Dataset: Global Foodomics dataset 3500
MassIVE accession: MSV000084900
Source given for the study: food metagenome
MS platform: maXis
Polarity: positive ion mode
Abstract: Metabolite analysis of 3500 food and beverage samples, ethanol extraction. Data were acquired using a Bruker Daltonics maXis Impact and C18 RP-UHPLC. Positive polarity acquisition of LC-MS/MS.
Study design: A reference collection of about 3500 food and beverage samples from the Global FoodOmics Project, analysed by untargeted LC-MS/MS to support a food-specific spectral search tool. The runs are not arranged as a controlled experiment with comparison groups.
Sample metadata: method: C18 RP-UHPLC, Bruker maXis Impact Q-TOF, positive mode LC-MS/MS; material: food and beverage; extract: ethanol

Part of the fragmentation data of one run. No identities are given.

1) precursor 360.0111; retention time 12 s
<pre>
84.9601[11%]
138.0530[9%]
146.0219[10%]
158.9256[9%]
158.9972[11%]
161.0291[12%]
170.0343[13%]
176.9371[9%]
182.0341[31%]
189.0066[9%]
191.0392[100%]
194.9484[9%]
200.0450[67%]
201.0084[16%]
214.9203[9%]
218.9917[11%]
219.0149[19%]
222.9423[9%]
232.9280[12%]
234.9610[11%]
242.0523[11%]
250.9422[16%]
261.0295[36%]
263.0603[27%]
272.0637[31%]
279.0376[71%]
281.0690[27%]
321.0497[27%]
</pre>

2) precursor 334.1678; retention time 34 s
<pre>
83.0629[6%]
84.0454[9%]
84.0821[23%]
86.0975[7%]
98.0613[6%]
104.0517[8%]
105.0358[4%]
110.0721[100%]
111.0720[5%]
129.1021[41%]
130.0512[13%]
141.1025[4%]
143.0829[23%]
147.0753[5%]
149.0568[4%]
176.1155[8%]
181.1093[10%]
191.0830[4%]
195.1146[4%]
201.0868[4%]
209.1021[12%]
213.1213[4%]
240.1356[9%]
241.1279[11%]
258.1482[6%]
290.1612[5%]
308.1723[6%]
315.1651[4%]
</pre>

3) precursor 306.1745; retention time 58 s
<pre>
84.0429[6%]
84.0824[25%]
100.9903[8%]
103.0569[6%]
119.0017[6%]
120.0814[80%]
121.0864[14%]
129.1020[100%]
130.1042[12%]
132.1021[5%]
133.0647[8%]
139.0884[6%]
146.9993[6%]
168.1045[6%]
169.1000[7%]
183.0124[7%]
186.1241[14%]
210.1583[5%]
240.1340[24%]
257.1122[7%]
297.1543[8%]
</pre>

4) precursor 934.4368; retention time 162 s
<pre>
171.1143[10%]
199.1093[14%]
282.1463[19%]
300.1534[15%]
385.1729[9%]
411.1853[10%]
429.1989[26%]
470.2210[14%]
500.2359[44%]
501.2371[15%]
581.2545[17%]
599.3009[39%]
600.3040[16%]
617.2832[20%]
652.2950[15%]
670.3008[33%]
671.3103[14%]
688.3154[44%]
689.3176[17%]
746.3564[63%]
747.3631[31%]
751.3563[10%]
769.3728[25%]
770.3635[11%]
787.3839[45%]
788.3863[19%]
916.4257[10%]
934.4361[100%]
</pre>

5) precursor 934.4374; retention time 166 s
<pre>
199.1083[10%]
282.1447[19%]
300.1554[13%]
302.1320[11%]
401.2010[16%]
411.1896[17%]
429.1992[31%]
430.1996[10%]
447.2058[14%]
470.2264[14%]
488.2285[10%]
500.2363[42%]
501.2386[15%]
581.2582[14%]
599.2758[30%]
617.2816[17%]
652.2897[10%]
670.3078[35%]
671.3110[12%]
688.3180[49%]
689.3124[24%]
746.3558[57%]
747.3600[23%]
769.3781[27%]
770.3735[11%]
787.3862[36%]
788.3847[20%]
934.4385[100%]
</pre>

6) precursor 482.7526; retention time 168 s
<pre>
70.0670[16%]
84.0824[11%]
130.0496[15%]
136.0754[16%]
147.0771[62%]
148.0794[6%]
181.0964[17%]
204.0840[6%]
209.1259[10%]
227.1055[26%]
233.1284[10%]
237.1213[13%]
244.1294[100%]
245.1304[13%]
246.1314[15%]
255.1346[7%]
261.1210[10%]
280.1631[12%]
285.1492[7%]
290.1475[8%]
308.1637[7%]
309.1486[6%]
326.1719[6%]
377.2200[11%]
389.2126[7%]
407.2244[7%]
425.2372[13%]
443.2431[11%]
</pre>

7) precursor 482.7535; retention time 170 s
<pre>
70.0666[16%]
84.0827[13%]
130.0503[22%]
136.0757[14%]
147.0769[48%]
148.0768[6%]
153.1011[12%]
181.0969[15%]
181.1344[8%]
198.1217[7%]
207.1143[7%]
209.1292[8%]
227.1020[19%]
228.1078[7%]
233.1279[13%]
244.1283[100%]
245.1333[19%]
255.1346[12%]
261.1234[6%]
280.1652[19%]
299.1594[7%]
308.1605[9%]
326.1693[6%]
377.2207[16%]
389.2188[6%]
407.2300[9%]
425.2429[11%]
443.2266[6%]
</pre>

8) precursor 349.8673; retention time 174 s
<pre>
72.0827[9%]
84.0825[14%]
104.0544[10%]
110.0983[3%]
129.1027[100%]
130.1067[7%]
139.0861[2%]
155.0845[4%]
155.1172[12%]
157.0978[4%]
181.0965[2%]
183.1493[2%]
189.0695[7%]
198.1232[5%]
201.0859[2%]
203.1205[5%]
205.1189[2%]
210.1590[3%]
211.1435[2%]
212.1381[2%]
216.1341[17%]
217.1371[3%]
228.1713[3%]
240.1327[6%]
256.1684[4%]
297.1930[4%]
315.2023[3%]
347.1915[7%]
</pre>

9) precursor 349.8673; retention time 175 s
<pre>
61.0152[2%]
72.0832[9%]
84.0822[21%]
102.0549[3%]
104.0539[13%]
110.0975[4%]
129.1025[100%]
130.1060[8%]
144.0468[2%]
155.1194[9%]
157.0967[4%]
181.1057[2%]
183.1493[2%]
189.0700[4%]
198.1236[5%]
199.1094[2%]
201.0877[6%]
203.1202[2%]
210.1581[2%]
216.1338[22%]
217.1387[3%]
228.1691[5%]
240.1344[5%]
256.1642[4%]
286.1394[3%]
297.1918[6%]
315.2043[6%]
347.1920[5%]
</pre>

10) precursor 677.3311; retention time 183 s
<pre>
101.0722[7%]
148.0606[14%]
173.1287[27%]
187.1082[13%]
187.1446[100%]
188.1470[14%]
215.1041[15%]
215.1384[84%]
216.1410[11%]
217.0810[41%]
247.1289[33%]
298.1383[7%]
316.1499[31%]
316.1854[18%]
330.1666[7%]
399.1892[8%]
413.2026[20%]
431.2133[54%]
432.2150[13%]
463.2043[28%]
484.2755[7%]
502.2872[19%]
512.2709[17%]
513.2768[9%]
530.2813[34%]
531.2859[12%]
659.3254[8%]
677.3355[23%]
</pre>

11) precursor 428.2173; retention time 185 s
<pre>
70.0673[29%]
84.0451[14%]
101.0721[24%]
110.0717[88%]
155.0930[25%]
166.0597[21%]
183.1476[15%]
207.1252[20%]
217.1190[44%]
235.1178[33%]
241.1110[25%]
249.1002[12%]
252.0824[17%]
259.1373[18%]
264.1217[14%]
266.1259[47%]
269.1066[100%]
270.1084[15%]
294.1210[13%]
302.1457[34%]
316.1412[15%]
324.6537[29%]
363.1758[37%]
366.1722[15%]
380.1725[51%]
380.6748[22%]
391.1723[16%]
397.1658[75%]
</pre>

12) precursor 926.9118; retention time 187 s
<pre>
121.0276[11%]
126.0548[6%]
167.0349[14%]
179.0332[6%]
186.0748[8%]
196.0599[6%]
197.0428[11%]
204.0852[15%]
214.0712[7%]
215.0550[7%]
232.0819[6%]
256.0809[12%]
274.0909[100%]
275.0944[13%]
292.1021[39%]
329.1826[17%]
330.1870[5%]
428.2495[8%]
495.1813[5%]
529.2961[12%]
598.3224[4%]
699.3670[7%]
752.3909[4%]
770.4070[8%]
771.4025[4%]
788.4104[10%]
905.4934[22%]
906.4940[12%]
</pre>

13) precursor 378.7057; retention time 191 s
<pre>
70.0674[16%]
84.0824[30%]
110.0718[100%]
111.0744[6%]
120.0810[14%]
129.1023[65%]
139.0856[7%]
166.0613[29%]
166.0855[6%]
176.1191[12%]
178.1341[12%]
184.1083[9%]
209.0908[14%]
221.1378[6%]
223.1541[17%]
224.1748[16%]
226.1181[10%]
233.1389[7%]
234.1228[19%]
235.1199[12%]
244.1300[7%]
251.1501[22%]
252.1679[7%]
263.1389[50%]
264.1416[8%]
336.1674[7%]
339.2047[8%]
364.1743[7%]
</pre>

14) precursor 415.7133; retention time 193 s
<pre>
70.0672[14%]
84.0466[11%]
90.0560[4%]
101.0718[5%]
104.0538[3%]
112.0871[11%]
155.0816[6%]
157.1082[4%]
183.1233[9%]
183.1484[11%]
188.0947[5%]
200.1012[15%]
200.1494[12%]
201.0881[10%]
213.0874[15%]
227.1148[11%]
255.1078[19%]
256.1156[3%]
272.1352[100%]
273.1372[12%]
315.1776[50%]
316.1785[8%]
358.1556[5%]
375.1806[40%]
376.1832[7%]
386.1497[5%]
403.1759[45%]
404.1781[10%]
</pre>

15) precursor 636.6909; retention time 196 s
<pre>
70.0676[13%]
86.0977[49%]
129.1024[25%]
133.0602[82%]
157.1329[100%]
158.1361[12%]
171.1129[21%]
181.0976[25%]
185.1270[26%]
187.1427[14%]
199.1077[28%]
226.1544[16%]
229.1179[9%]
231.0967[13%]
246.1442[33%]
294.1815[12%]
427.2165[10%]
444.2449[22%]
468.7622[9%]
493.2694[12%]
519.2919[11%]
575.3058[12%]
583.8112[36%]
584.3124[30%]
584.8132[11%]
626.3517[19%]
626.8588[15%]
632.3342[15%]
</pre>

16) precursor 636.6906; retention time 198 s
<pre>
86.0973[54%]
126.0577[11%]
129.1010[28%]
133.0604[72%]
157.1331[100%]
171.1112[18%]
181.0954[16%]
185.1280[25%]
187.1405[10%]
199.1069[21%]
215.1383[10%]
226.1535[26%]
244.1277[13%]
246.1427[28%]
323.2080[14%]
444.2408[27%]
451.3008[11%]
468.7698[15%]
493.2733[10%]
519.2842[16%]
583.8098[33%]
584.3131[28%]
584.8133[19%]
626.3507[11%]
626.8570[14%]
627.3458[10%]
632.3441[11%]
632.8364[9%]
</pre>

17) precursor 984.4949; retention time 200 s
<pre>
157.0965[9%]
185.0916[10%]
246.1419[3%]
274.0887[3%]
282.1416[3%]
324.1560[4%]
340.1888[3%]
411.1870[15%]
412.1876[3%]
437.2392[8%]
461.2312[4%]
496.2734[5%]
524.2662[20%]
525.2692[6%]
555.2789[3%]
574.3174[4%]
638.3123[8%]
721.3470[3%]
739.3600[10%]
740.3621[4%]
800.4111[6%]
820.4210[7%]
821.4131[4%]
838.4267[21%]
839.4305[13%]
966.4804[4%]
967.4833[5%]
984.4960[100%]
</pre>

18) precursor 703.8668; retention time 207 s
<pre>
70.0671[2%]
147.0765[14%]
227.1029[4%]
244.1285[100%]
245.1320[13%]
246.1334[2%]
294.1069[3%]
296.1235[2%]
324.1153[2%]
354.1895[2%]
381.1426[2%]
409.7274[2%]
424.7267[2%]
440.2495[4%]
509.2268[2%]
539.2466[2%]
580.8207[10%]
581.3234[8%]
581.8174[2%]
595.8217[6%]
596.3287[6%]
596.8277[2%]
608.3062[2%]
614.3392[2%]
620.3093[2%]
624.4107[2%]
638.3143[2%]
643.3759[1%]
</pre>

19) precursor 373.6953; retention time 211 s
<pre>
86.0983[27%]
110.0717[100%]
111.0731[5%]
119.0531[4%]
132.1020[26%]
135.0681[5%]
136.0768[16%]
143.1165[14%]
148.0774[9%]
152.0794[7%]
155.1180[4%]
179.0028[4%]
179.0942[12%]
180.0742[6%]
197.1036[6%]
207.0866[9%]
215.0250[7%]
223.1572[6%]
225.0980[21%]
228.1244[6%]
251.1527[8%]
261.1583[5%]
269.0336[7%]
273.1328[6%]
290.1591[23%]
308.1705[26%]
309.1778[6%]
350.1834[4%]
</pre>

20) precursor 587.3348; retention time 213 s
<pre>
86.0983[29%]
129.1024[20%]
133.0612[51%]
136.0756[100%]
137.0811[9%]
169.1334[16%]
181.0976[53%]
197.1262[20%]
199.1805[13%]
239.1508[20%]
240.1341[27%]
246.1452[38%]
257.1212[10%]
257.1613[19%]
264.1328[9%]
268.1651[37%]
275.1011[13%]
292.1277[47%]
324.1571[9%]
351.1623[10%]
353.2537[10%]
358.7075[11%]
359.2122[10%]
381.2462[23%]
408.2205[12%]
420.1861[16%]
450.7762[8%]
509.3478[13%]
</pre>

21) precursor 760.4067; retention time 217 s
<pre>
147.0742[8%]
216.1028[5%]
244.1283[100%]
245.1326[12%]
516.8109[5%]
637.3514[5%]
637.8635[9%]
652.3528[11%]
652.8577[11%]
751.4037[7%]
</pre>

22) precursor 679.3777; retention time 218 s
<pre>
70.0667[3%]
84.0823[2%]
115.0865[3%]
129.1007[4%]
130.0495[3%]
147.0757[20%]
169.1318[2%]
196.1311[2%]
212.1238[2%]
226.1167[4%]
227.1008[6%]
230.1365[4%]
244.1274[100%]
245.1317[13%]
309.1479[2%]
354.2062[3%]
395.7275[2%]
424.7286[2%]
425.2349[3%]
437.1985[2%]
440.2506[3%]
514.2681[2%]
524.3157[2%]
637.3572[6%]
637.8129[3%]
643.3707[3%]
652.3582[6%]
652.8636[5%]
</pre>

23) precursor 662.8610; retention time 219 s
<pre>
70.0678[7%]
86.0966[5%]
113.0688[4%]
133.0558[5%]
141.0645[12%]
147.0774[5%]
158.0911[61%]
159.0950[7%]
183.1478[36%]
186.0861[100%]
187.0888[11%]
211.1419[18%]
226.1173[23%]
244.1256[7%]
245.1123[10%]
257.1592[6%]
267.1443[8%]
268.1269[13%]
268.1635[8%]
285.1531[60%]
286.1558[13%]
312.1891[23%]
365.1908[5%]
415.7209[5%]
416.2208[5%]
520.7887[22%]
521.2883[16%]
570.8246[4%]
</pre>

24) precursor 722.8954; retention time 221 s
<pre>
70.0674[2%]
129.1013[2%]
130.0502[3%]
147.0757[14%]
169.1323[2%]
197.1278[2%]
204.0872[2%]
216.1333[2%]
227.1021[6%]
244.1277[100%]
245.1311[14%]
246.1329[2%]
251.1384[4%]
279.1307[3%]
281.1472[4%]
299.1576[5%]
309.1465[2%]
317.1679[3%]
327.1564[2%]
440.2489[6%]
506.2253[2%]
624.4068[2%]
680.8707[4%]
681.3746[4%]
681.8788[2%]
695.8784[5%]
696.3812[6%]
714.3931[2%]
</pre>

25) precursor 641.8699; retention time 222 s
<pre>
70.0666[4%]
86.0974[4%]
101.0712[2%]
129.1018[3%]
130.0502[4%]
147.0762[23%]
169.1328[2%]
173.1278[17%]
201.1225[8%]
216.0973[5%]
216.1327[5%]
227.1032[7%]
244.1280[100%]
245.1314[11%]
245.1854[3%]
246.1298[2%]
288.1548[3%]
303.1293[3%]
394.7052[5%]
395.7127[2%]
398.2054[2%]
409.7095[4%]
416.2143[2%]
503.2448[3%]
516.7917[3%]
530.2905[2%]
531.7986[3%]
631.3369[3%]
</pre>

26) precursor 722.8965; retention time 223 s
<pre>
129.1019[4%]
130.0479[3%]
136.0802[5%]
147.0750[14%]
169.1342[3%]
197.1282[2%]
204.0848[3%]
217.1089[2%]
227.1014[5%]
244.1278[100%]
245.1322[14%]
246.1312[4%]
250.1179[7%]
251.1223[3%]
261.1152[3%]
268.1672[3%]
278.1242[2%]
281.1465[4%]
299.1535[4%]
309.1445[4%]
317.1721[2%]
440.2473[5%]
530.2941[2%]
611.2772[3%]
643.3769[2%]
681.3766[4%]
695.8761[5%]
696.3926[3%]
</pre>

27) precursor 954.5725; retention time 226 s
<pre>
327.2102[2%]
460.1805[1%]
623.2480[1%]
718.3426[2%]
857.4179[2%]
954.5728[100%]
</pre>

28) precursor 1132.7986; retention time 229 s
<pre>
121.0299[12%]
126.0549[17%]
130.0541[5%]
138.0550[6%]
144.0669[10%]
148.0625[7%]
152.0730[5%]
157.1352[6%]
167.0344[14%]
168.0638[7%]
179.0345[7%]
184.0570[5%]
186.0757[20%]
197.0435[12%]
204.0860[30%]
214.0713[5%]
215.0532[8%]
256.0786[7%]
274.0908[100%]
275.0911[17%]
292.0999[46%]
293.1050[8%]
366.1377[6%]
495.1853[9%]
500.2314[5%]
640.3558[5%]
732.4251[6%]
746.3518[6%]
</pre>

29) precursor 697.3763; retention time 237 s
<pre>
86.0978[17%]
129.1011[7%]
175.1187[23%]
198.1219[8%]
201.1233[56%]
226.1184[10%]
229.1190[24%]
288.2045[8%]
311.2108[7%]
387.2695[12%]
477.7902[17%]
478.2940[8%]
491.7877[20%]
492.2908[14%]
500.3548[9%]
534.3336[19%]
534.8322[18%]
539.3203[10%]
590.8717[16%]
591.3741[14%]
628.4128[19%]
639.8768[8%]
640.3762[9%]
648.3874[100%]
648.8895[76%]
649.3911[32%]
649.8940[7%]
697.3762[57%]
</pre>

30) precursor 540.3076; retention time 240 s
<pre>
70.0672[13%]
86.0975[16%]
126.0546[10%]
126.0929[9%]
141.1028[17%]
155.1174[24%]
183.1129[11%]
183.1490[12%]
195.1130[12%]
200.1389[82%]
201.1424[9%]
211.1450[14%]
215.1386[100%]
216.1406[13%]
228.1340[10%]
230.1131[6%]
294.1796[9%]
308.1961[23%]
312.1927[10%]
316.1848[7%]
365.2182[7%]
391.2318[18%]
409.2448[19%]
426.2694[6%]
427.2143[8%]
523.2868[6%]
537.3009[17%]
540.3030[9%]
</pre>

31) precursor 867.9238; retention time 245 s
<pre>
129.1020[100%]
136.0755[43%]
187.1070[84%]
200.1388[32%]
233.1274[50%]
243.1078[40%]
244.1272[32%]
261.1223[72%]
315.2005[35%]
321.1187[62%]
333.1182[35%]
351.1289[68%]
369.1391[51%]
390.1751[33%]
424.1852[62%]
468.1860[49%]
495.2229[48%]
498.1966[60%]
516.2075[30%]
581.2700[43%]
611.2809[46%]
623.3151[48%]
809.4182[33%]
825.4012[36%]
825.9021[35%]
840.4043[50%]
840.9086[49%]
841.4048[32%]
</pre>

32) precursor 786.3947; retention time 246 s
<pre>
120.0812[11%]
129.1014[14%]
132.0766[29%]
136.0751[13%]
187.1068[20%]
209.0549[7%]
215.1123[8%]
217.1323[11%]
226.0803[22%]
233.1273[26%]
235.1427[8%]
243.1074[100%]
244.1256[28%]
245.1273[9%]
261.1220[38%]
262.1249[7%]
315.1997[7%]
373.1498[13%]
390.1748[62%]
391.1783[16%]
424.1843[26%]
425.1893[7%]
495.2207[16%]
496.2245[5%]
503.2600[12%]
623.3157[13%]
624.3200[7%]
755.3376[6%]
</pre>

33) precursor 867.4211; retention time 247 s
<pre>
129.1013[97%]
136.0742[44%]
187.1069[100%]
200.1386[41%]
233.1263[66%]
243.1070[36%]
244.1244[30%]
261.1217[74%]
315.2019[47%]
321.1178[57%]
333.1178[50%]
351.1288[80%]
369.1395[58%]
424.1849[61%]
468.1872[50%]
495.2207[43%]
498.1945[55%]
516.2047[42%]
581.2678[47%]
611.2784[52%]
623.3189[52%]
755.3335[29%]
809.4169[35%]
825.4000[30%]
825.9006[34%]
840.4031[56%]
840.9078[58%]
841.4041[39%]
</pre>

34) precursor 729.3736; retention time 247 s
<pre>
120.0816[11%]
129.1023[32%]
136.0753[22%]
186.0907[12%]
187.1065[53%]
203.1171[11%]
230.1275[19%]
231.1117[40%]
233.1272[70%]
234.1307[11%]
248.1376[100%]
249.1403[13%]
258.1221[21%]
261.1219[63%]
262.1247[11%]
276.1328[63%]
277.1363[16%]
315.2019[12%]
371.2072[17%]
372.1940[12%]
389.2164[36%]
390.2202[12%]
424.1839[41%]
425.1887[15%]
495.2201[32%]
623.3150[32%]
624.3170[12%]
720.8712[14%]
</pre>

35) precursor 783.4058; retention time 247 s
<pre>
120.0799[13%]
129.1019[14%]
132.0768[26%]
136.0754[18%]
187.1049[21%]
200.1374[6%]
215.1134[6%]
217.1319[14%]
226.0797[22%]
233.1273[24%]
235.1422[10%]
243.1078[100%]
244.1263[34%]
245.1282[13%]
261.1219[37%]
262.1259[6%]
263.1377[8%]
315.2002[7%]
373.1508[12%]
390.1756[62%]
391.1790[12%]
424.1842[24%]
425.1883[8%]
495.2221[19%]
503.2577[13%]
521.2381[9%]
623.3169[14%]
652.3419[7%]
</pre>

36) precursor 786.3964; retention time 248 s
<pre>
70.0676[9%]
120.0798[14%]
129.1025[16%]
132.0763[23%]
136.0745[14%]
187.1057[24%]
209.0535[8%]
215.1145[13%]
217.1321[11%]
226.0808[15%]
233.1282[27%]
243.1074[100%]
244.1285[40%]
245.1282[25%]
261.1210[35%]
263.1351[14%]
373.1518[12%]
390.1767[58%]
391.1762[14%]
424.1868[24%]
425.1924[8%]
495.2219[14%]
496.2207[8%]
503.2628[10%]
521.2350[9%]
623.3137[15%]
640.3602[13%]
652.8422[7%]
</pre>

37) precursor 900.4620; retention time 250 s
<pre>
129.1022[59%]
187.1083[95%]
200.1394[39%]
228.1329[51%]
233.1280[35%]
243.1063[52%]
261.1237[100%]
315.1987[34%]
342.1768[68%]
357.1501[55%]
359.2025[58%]
363.2012[35%]
390.1746[36%]
424.1892[66%]
470.2340[68%]
495.2224[48%]
504.2206[44%]
589.3071[33%]
600.2779[31%]
617.3047[88%]
623.3199[58%]
624.3211[28%]
730.3871[37%]
755.3412[36%]
809.4158[49%]
810.4196[31%]
883.4410[37%]
900.4620[69%]
</pre>

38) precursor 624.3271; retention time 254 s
<pre>
120.0811[5%]
129.1028[4%]
169.0976[2%]
186.1236[2%]
199.1069[2%]
217.1338[3%]
219.1491[2%]
227.1021[4%]
240.1346[2%]
245.1287[2%]
264.1222[3%]
297.1589[4%]
325.1549[2%]
326.1715[2%]
327.1702[3%]
345.1812[4%]
393.9701[2%]
396.1921[3%]
426.2032[2%]
444.2148[2%]
455.9898[2%]
475.9936[2%]
477.9888[4%]
540.0070[11%]
558.0166[4%]
573.8120[2%]
596.3130[2%]
622.0290[100%]
</pre>

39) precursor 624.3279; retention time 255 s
<pre>
120.0816[6%]
129.1019[4%]
133.0609[2%]
169.0965[2%]
186.1234[2%]
199.1086[2%]
217.1334[3%]
219.1493[3%]
227.1026[4%]
240.1338[2%]
245.1279[2%]
264.1224[3%]
297.1590[3%]
326.1695[2%]
327.1713[2%]
345.1808[5%]
373.1747[2%]
393.9695[3%]
396.1915[2%]
426.2025[2%]
444.2138[3%]
455.9865[2%]
475.9933[3%]
477.9882[4%]
540.0064[10%]
541.0074[2%]
558.0156[4%]
622.0293[100%]
</pre>

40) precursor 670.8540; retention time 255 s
<pre>
110.0720[12%]
136.0768[27%]
155.0833[8%]
173.1278[61%]
174.1333[7%]
201.1233[100%]
217.1332[26%]
235.1429[11%]
245.1282[10%]
261.1240[10%]
270.1194[44%]
271.1228[8%]
300.1915[50%]
301.1973[6%]
337.2199[11%]
365.2176[12%]
392.1943[13%]
410.2039[8%]
439.7314[8%]
463.2530[7%]
474.2824[7%]
480.2579[10%]
502.2775[14%]
521.2617[7%]
521.7609[8%]
537.2809[12%]
634.3315[67%]
635.3316[27%]
</pre>

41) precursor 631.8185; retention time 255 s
<pre>
70.0673[9%]
120.0817[9%]
129.1022[6%]
133.0627[7%]
183.1491[9%]
213.0881[6%]
216.1240[5%]
217.1318[13%]
219.1482[6%]
227.1006[5%]
230.1142[100%]
231.1139[14%]
234.1312[6%]
240.1691[5%]
245.1287[12%]
247.1441[9%]
313.1549[10%]
337.2232[27%]
338.2271[9%]
341.1491[8%]
343.1667[10%]
353.1487[6%]
361.1732[9%]
365.2191[14%]
371.1599[13%]
389.1689[9%]
399.2055[10%]
609.3367[9%]
</pre>

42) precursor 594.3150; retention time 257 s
<pre>
70.0669[6%]
120.0819[25%]
181.0965[6%]
195.1105[10%]
198.1142[5%]
209.0906[6%]
216.1241[13%]
217.1338[9%]
219.1490[6%]
234.1327[7%]
245.1135[100%]
246.1161[12%]
251.1731[5%]
279.1714[10%]
297.1792[7%]
307.1651[9%]
315.1945[6%]
325.1767[5%]
342.1792[35%]
343.1880[13%]
355.1622[8%]
427.2722[12%]
455.2638[25%]
456.2723[9%]
472.2958[8%]
555.3307[7%]
583.3243[35%]
584.3246[11%]
</pre>

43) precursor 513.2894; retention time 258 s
<pre>
70.0676[15%]
72.0831[10%]
84.0461[7%]
120.0816[43%]
126.0565[13%]
148.0593[7%]
167.1194[10%]
171.1492[38%]
181.0970[8%]
195.1132[25%]
199.1444[9%]
209.0913[9%]
217.1355[37%]
218.1369[7%]
245.1174[100%]
246.1195[14%]
342.1816[51%]
343.1851[12%]
355.1627[6%]
358.2131[21%]
375.2381[6%]
427.2706[27%]
428.2742[8%]
455.2679[50%]
456.2689[17%]
472.2940[19%]
473.3000[9%]
486.2733[9%]
</pre>

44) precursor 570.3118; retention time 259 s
<pre>
101.0730[15%]
120.0820[56%]
129.1030[29%]
132.1047[12%]
136.0768[100%]
137.0792[16%]
183.1487[29%]
197.1635[14%]
199.1093[12%]
211.1436[28%]
217.1353[26%]
219.1483[37%]
227.1000[14%]
231.1708[17%]
235.1458[22%]
242.1529[14%]
247.1452[18%]
264.1392[11%]
292.1302[16%]
339.2061[71%]
340.2046[17%]
372.2267[14%]
387.2374[19%]
405.2520[55%]
406.2565[20%]
441.2166[19%]
502.2725[24%]
525.7705[14%]
</pre>

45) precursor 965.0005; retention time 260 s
<pre>
147.0767[9%]
244.1300[100%]
245.1325[16%]
279.1357[11%]
281.1509[15%]
299.1606[15%]
300.1925[7%]
309.1453[20%]
317.1707[13%]
327.1564[16%]
345.1676[15%]
378.2050[23%]
408.2139[30%]
409.2175[8%]
426.2243[16%]
444.2398[15%]
571.2773[15%]
652.3460[10%]
652.8514[8%]
733.8771[11%]
734.3832[9%]
816.4349[7%]
937.4858[9%]
937.9824[9%]
955.4924[16%]
955.9965[22%]
956.4960[16%]
957.0038[7%]
</pre>

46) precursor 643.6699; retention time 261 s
<pre>
120.0821[5%]
130.0513[4%]
136.0763[6%]
147.0781[10%]
201.1218[5%]
204.0868[4%]
217.1346[5%]
227.1008[6%]
244.1305[35%]
245.1309[9%]
251.1426[6%]
261.1223[4%]
279.1350[9%]
281.1497[12%]
299.1622[13%]
309.1478[10%]
317.1709[6%]
327.1569[10%]
333.0645[100%]
334.0670[15%]
335.0633[7%]
345.1682[6%]
378.2043[8%]
408.2169[6%]
409.2204[4%]
426.2296[8%]
502.2784[5%]
571.2776[4%]
</pre>

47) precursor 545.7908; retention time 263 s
<pre>
70.0675[6%]
84.0462[9%]
86.0986[6%]
101.0723[12%]
120.0813[100%]
121.0848[11%]
132.1019[6%]
172.1100[6%]
183.1487[9%]
188.0950[9%]
191.1180[12%]
211.1432[6%]
251.1185[5%]
255.1078[13%]
272.1353[29%]
279.1699[16%]
293.1629[13%]
307.1631[6%]
315.1784[16%]
339.2051[5%]
358.1570[6%]
371.1898[13%]
371.6908[6%]
375.1824[13%]
386.1504[6%]
403.1760[65%]
404.1797[14%]
500.2296[7%]
</pre>

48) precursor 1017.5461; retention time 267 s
<pre>
120.0814[3%]
203.1196[5%]
212.1381[3%]
226.1198[3%]
231.1181[5%]
323.1739[10%]
378.1838[6%]
392.1938[5%]
404.1629[4%]
410.2038[5%]
475.2406[4%]
491.2633[6%]
509.2738[6%]
510.2808[4%]
543.3156[5%]
622.3577[4%]
640.3676[100%]
641.3732[33%]
642.3708[8%]
700.3527[4%]
727.3984[3%]
787.3819[7%]
787.4411[15%]
788.4001[5%]
788.4470[8%]
886.4550[10%]
887.4564[4%]
1017.5480[41%]
</pre>

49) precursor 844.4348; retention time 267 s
<pre>
70.0674[4%]
147.0764[13%]
183.1522[6%]
212.1028[5%]
233.1351[4%]
244.1292[100%]
245.1292[13%]
246.1374[6%]
281.1188[5%]
299.1360[12%]
337.2219[9%]
343.1641[7%]
365.2172[13%]
389.1707[5%]
394.2035[4%]
586.2762[5%]
609.3477[5%]
615.2935[4%]
655.3452[5%]
663.3495[5%]
758.4154[10%]
776.4320[7%]
</pre>

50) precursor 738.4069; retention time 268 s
<pre>
70.0672[30%]
86.0981[32%]
183.1498[23%]
211.1450[28%]
217.1335[50%]
226.1547[30%]
231.1716[73%]
233.0970[24%]
263.1400[100%]
395.2045[33%]
395.7070[36%]
410.2112[49%]
410.7136[24%]
441.3087[35%]
443.7312[36%]
444.2339[24%]
458.7414[37%]
459.2422[33%]
500.2761[60%]
500.7795[43%]
515.2806[52%]
515.7822[34%]
556.8170[26%]
572.3209[24%]
615.3571[44%]
615.8573[52%]
630.3640[38%]
630.8653[31%]
</pre>

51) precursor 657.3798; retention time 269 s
<pre>
70.0680[34%]
86.0984[51%]
183.1499[58%]
211.1452[47%]
231.1711[100%]
381.2085[35%]
395.2079[93%]
395.7090[43%]
396.2136[39%]
404.7288[38%]
405.2253[37%]
410.2121[49%]
419.2180[78%]
419.7209[44%]
441.3092[36%]
443.7351[50%]
444.2355[32%]
458.7386[44%]
459.2426[33%]
467.7451[44%]
468.2467[31%]
500.2765[50%]
500.7782[44%]
515.2825[55%]
515.7839[38%]
524.2864[35%]
524.7880[35%]
630.3617[30%]
</pre>
